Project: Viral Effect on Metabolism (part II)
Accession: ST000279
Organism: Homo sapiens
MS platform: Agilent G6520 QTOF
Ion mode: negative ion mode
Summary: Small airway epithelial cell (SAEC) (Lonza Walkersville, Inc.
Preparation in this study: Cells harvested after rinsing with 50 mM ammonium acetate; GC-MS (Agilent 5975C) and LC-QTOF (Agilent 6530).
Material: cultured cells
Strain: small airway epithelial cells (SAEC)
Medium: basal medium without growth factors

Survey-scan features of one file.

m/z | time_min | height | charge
983.997 | 22.59 | 2.2e3 | -
1030.013 | 22.59 | 2.0e3 | 1
1041.041 | 22.59 | 1.5e3 | -
1034.990 | 22.59 | 1.4e3 | -
337.234 | 22.59 | 1.1e3 | -
214.911 | 22.61 | 1.7e3 | -
281.248 | 22.61 | 1.1e3 | -
276.223 | 22.62 | 1.4e3 | -
463.285 | 22.66 | 1.1e3 | -
288.913 | 22.67 | 1.6e3 | -
271.080 | 22.72 | 1.2e3 | -
609.347 | 22.77 | 1.3e3 | -
214.914 | 22.79 | 1.6e3 | -
255.022 | 22.79 | 1.2e3 | -
253.071 | 22.81 | 1.8e3 | -
461.291 | 22.81 | 1.2e3 | -
216.919 | 22.84 | 1.1e3 | -
249.022 | 22.87 | 2.7e3 | -
270.879 | 22.87 | 1.7e3 | -
255.025 | 22.87 | 1.3e3 | -
176.979 | 22.87 | 1.3e3 | -
439.872 | 22.92 | 1.2e3 | -
196.903 | 22.94 | 1.1e3 | -
270.882 | 22.97 | 1.7e3 | -
325.024 | 22.97 | 1.1e3 | -
134.972 | 22.99 | 1.8e3 | -
132.997 | 23.02 | 1.3e3 | -
215.035 | 23.04 | 1.1e3 | -
288.913 | 23.06 | 1.9e3 | -
263.038 | 23.06 | 1.8e3 | -
330.996 | 23.12 | 1.2e3 | -
116.998 | 23.17 | 1.2e3 | -
196.995 | 23.19 | 1.4e3 | -
132.936 | 23.21 | 3.1e3 | -
254.959 | 23.22 | 1.1e3 | -
275.105 | 23.24 | 1.3e3 | -
192.067 | 23.26 | 1.1e3 | -
202.054 | 23.26 | 1.1e3 | -
435.286 | 23.27 | 1.5e3 | -
439.874 | 23.31 | 1.3e3 | -
